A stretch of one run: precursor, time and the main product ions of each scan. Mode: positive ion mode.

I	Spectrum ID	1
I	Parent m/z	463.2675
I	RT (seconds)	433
m/z I
383.313 1.000
384.320 0.353
460.305 0.161
460.806 0.160
394.256 0.129
461.312 0.097
426.962 0.073
460.943 0.073
394.758 0.072
258.186 0.070
375.090 0.068
195.033 0.063
135.115 0.060
164.111 0.060
$$$$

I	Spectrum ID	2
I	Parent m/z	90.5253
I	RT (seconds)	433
m/z I
90.526 1.000
79.017 0.604
88.024 0.535
$$$$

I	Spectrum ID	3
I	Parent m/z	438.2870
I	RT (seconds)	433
m/z I
438.288 1.000
361.387 0.211
151.095 0.183
361.327 0.178
85.106 0.149
133.085 0.134
146.094 0.116
338.197 0.114
89.060 0.113
417.328 0.111
210.056 0.109
257.234 0.109
271.920 0.103
177.165 0.100
$$$$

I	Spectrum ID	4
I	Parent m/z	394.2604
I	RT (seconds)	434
m/z I
394.259 1.000
195.097 0.264
391.753 0.206
353.274 0.195
140.968 0.150
133.103 0.143
107.075 0.128
392.332 0.123
374.697 0.121
372.236 0.119
99.118 0.116
155.182 0.116
203.103 0.116
376.309 0.114
$$$$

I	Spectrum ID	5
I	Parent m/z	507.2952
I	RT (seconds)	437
m/z I
427.338 1.000
428.343 0.504
465.317 0.228
504.974 0.216
504.333 0.178
505.305 0.149
406.186 0.145
486.107 0.143
451.223 0.141
181.095 0.133
337.217 0.127
255.220 0.122
237.213 0.118
351.255 0.118
$$$$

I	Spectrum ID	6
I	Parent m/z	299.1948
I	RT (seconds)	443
m/z I
299.198 1.000
276.084 0.105
117.089 0.091
256.226 0.091
140.144 0.089
257.972 0.073
181.051 0.042
$$$$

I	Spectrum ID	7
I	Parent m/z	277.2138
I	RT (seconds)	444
m/z I
177.093 1.000
179.165 0.952
249.033 0.887
179.144 0.855
145.081 0.823
219.061 0.823
95.086 0.790
137.136 0.726
236.054 0.500
231.211 0.290
$$$$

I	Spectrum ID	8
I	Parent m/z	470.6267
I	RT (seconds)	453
m/z I
467.813 1.000
468.966 0.607
437.782 0.443
461.153 0.433
455.329 0.338
166.083 0.333
315.181 0.333
468.805 0.328
119.087 0.319
309.289 0.319
437.280 0.314
403.289 0.309
468.815 0.309
337.207 0.303
$$$$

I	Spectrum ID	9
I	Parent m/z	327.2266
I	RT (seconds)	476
m/z I
327.229 1.000
266.257 0.168
284.269 0.112
311.174 0.085
285.266 0.083
282.277 0.081
97.069 0.078
289.135 0.074
286.289 0.072
267.257 0.071
325.264 0.069
97.103 0.065
287.229 0.065
165.163 0.064
$$$$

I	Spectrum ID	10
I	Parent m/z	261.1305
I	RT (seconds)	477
m/z I
261.132 1.000
95.088 0.064
222.189 0.059
221.142 0.051
226.023 0.043
163.078 0.041
184.890 0.037
198.183 0.007
$$$$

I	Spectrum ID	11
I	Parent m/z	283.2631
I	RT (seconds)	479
m/z I
265.250 1.000
283.267 0.821
139.111 0.745
195.175 0.598
153.131 0.582
97.099 0.560
171.137 0.500
209.190 0.457
167.079 0.413
247.241 0.397
111.128 0.353
143.129 0.353
157.125 0.353
85.108 0.342
$$$$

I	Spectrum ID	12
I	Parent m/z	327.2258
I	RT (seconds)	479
m/z I
327.227 1.000
267.263 0.168
97.099 0.094
125.092 0.082
285.276 0.082
283.272 0.080
285.307 0.080
195.174 0.077
165.161 0.075
192.945 0.070
286.302 0.070
325.260 0.070
233.091 0.069
154.130 0.067
$$$$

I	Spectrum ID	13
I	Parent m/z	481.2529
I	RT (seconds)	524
m/z I
413.267 1.000
414.268 0.365
301.141 0.325
415.266 0.261
415.306 0.145
478.929 0.110
412.052 0.105
189.029 0.104
277.229 0.094
444.317 0.086
206.924 0.083
479.367 0.083
313.221 0.081
158.959 0.080
$$$$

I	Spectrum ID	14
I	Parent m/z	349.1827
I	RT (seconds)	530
m/z I
349.186 1.000
258.244 0.079
212.196 0.078
347.254 0.069
269.255 0.061
304.269 0.061
321.315 0.061
186.012 0.051
319.298 0.051
142.931 0.048
281.938 0.047
336.943 0.044
335.910 0.030
347.168 0.025
$$$$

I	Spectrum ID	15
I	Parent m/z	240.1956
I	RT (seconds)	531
m/z I
240.198 1.000
125.096 0.147
199.005 0.093
181.150 0.091
200.234 0.085
139.110 0.081
86.098 0.021
$$$$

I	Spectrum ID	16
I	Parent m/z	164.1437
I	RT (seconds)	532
m/z I
164.144 1.000
135.098 0.114
145.986 0.049
149.119 0.047
$$$$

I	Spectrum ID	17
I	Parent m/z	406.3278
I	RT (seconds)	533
m/z I
406.331 1.000
360.329 0.318
388.270 0.143
149.027 0.122
364.166 0.109
107.968 0.103
376.320 0.103
393.267 0.101
348.315 0.097
132.984 0.089
113.132 0.085
280.176 0.072
361.323 0.072
339.150 0.068
$$$$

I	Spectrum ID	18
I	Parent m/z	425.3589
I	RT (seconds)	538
m/z I
425.358 1.000
242.285 0.081
360.335 0.074
357.146 0.073
111.117 0.071
121.098 0.067
405.335 0.058
377.320 0.053
109.100 0.050
423.759 0.048
423.333 0.046
422.699 0.040
211.205 0.035
395.815 0.033
$$$$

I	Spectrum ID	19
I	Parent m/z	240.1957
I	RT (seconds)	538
m/z I
240.196 1.000
111.084 0.107
86.094 0.096
226.148 0.096
152.106 0.090
181.161 0.090
222.173 0.088
158.966 0.079
223.186 0.079
216.054 0.074
182.161 0.072
153.109 0.040
235.879 0.034
$$$$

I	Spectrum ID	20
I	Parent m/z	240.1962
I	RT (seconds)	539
m/z I
240.194 1.000
152.106 0.214
181.160 0.129
217.050 0.096
196.095 0.088
222.169 0.085
$$$$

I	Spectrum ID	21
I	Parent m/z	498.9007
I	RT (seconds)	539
m/z I
226.952 1.000
497.377 0.683
362.921 0.570
158.963 0.516
430.927 0.362
90.979 0.353
496.326 0.231
466.833 0.218
237.002 0.196
466.295 0.183
397.282 0.179
294.943 0.176
465.833 0.176
305.213 0.173
$$$$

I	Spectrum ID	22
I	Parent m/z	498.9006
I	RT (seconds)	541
m/z I
226.952 1.000
497.377 0.398
90.976 0.266
158.963 0.182
430.905 0.169
496.357 0.142
277.110 0.129
413.806 0.125
195.096 0.110
497.316 0.108
224.049 0.104
362.931 0.101
465.823 0.097
227.969 0.095
$$$$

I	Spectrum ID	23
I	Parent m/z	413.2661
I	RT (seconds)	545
m/z I
413.271 1.000
150.129 0.437
411.378 0.317
377.330 0.313
342.869 0.225
157.152 0.218
301.139 0.201
135.108 0.197
276.934 0.190
165.155 0.187
189.021 0.183
372.170 0.183
95.082 0.180
379.338 0.180
$$$$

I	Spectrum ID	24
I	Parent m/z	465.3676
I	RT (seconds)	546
m/z I
465.370 1.000
463.270 0.141
463.343 0.119
420.187 0.100
226.952 0.082
406.318 0.082
227.957 0.080
329.170 0.080
425.322 0.079
463.228 0.078
90.980 0.075
158.964 0.066
202.810 0.065
367.790 0.064
$$$$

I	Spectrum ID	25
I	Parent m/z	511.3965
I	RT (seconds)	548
m/z I
511.396 1.000
441.295 0.155
509.398 0.062
509.690 0.058
218.913 0.057
131.161 0.055
142.940 0.055
444.186 0.054
398.891 0.052
376.826 0.051
255.236 0.050
489.804 0.050
364.831 0.049
443.306 0.049
$$$$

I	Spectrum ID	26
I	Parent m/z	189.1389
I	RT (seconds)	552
m/z I
189.140 1.000
149.121 0.134
174.124 0.066
113.951 0.059
147.928 0.054
102.070 0.044
134.095 0.034
$$$$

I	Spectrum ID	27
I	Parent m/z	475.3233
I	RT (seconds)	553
m/z I
475.323 1.000
406.333 0.303
473.284 0.250
362.933 0.239
200.952 0.216
184.884 0.186
306.143 0.170
321.143 0.167
271.982 0.159
473.339 0.159
440.979 0.155
415.253 0.151
407.334 0.144
226.948 0.140
$$$$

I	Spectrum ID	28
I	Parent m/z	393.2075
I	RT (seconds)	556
m/z I
393.212 1.000
216.921 0.247
391.301 0.193
110.094 0.180
175.951 0.180
264.243 0.180
226.951 0.169
391.327 0.169
391.359 0.169
149.020 0.156
80.948 0.153
268.097 0.149
135.004 0.136
258.951 0.136
$$$$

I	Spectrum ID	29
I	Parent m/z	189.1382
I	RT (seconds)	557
m/z I
189.138 1.000
134.100 0.190
106.068 0.180
147.928 0.170
149.124 0.161
$$$$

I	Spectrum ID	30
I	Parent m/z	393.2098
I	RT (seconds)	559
m/z I
393.209 1.000
149.025 0.157
226.955 0.129
391.229 0.126
391.172 0.123
90.976 0.116
369.193 0.087
265.967 0.069
158.961 0.046
$$$$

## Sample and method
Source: Homo sapiens
Instrument: maXis
Time: 4 months after first collection (Time2)
Material: hand skin swab
Method: maXis Impact, ESI positive
Extract: ethanol-water (1:1)
Data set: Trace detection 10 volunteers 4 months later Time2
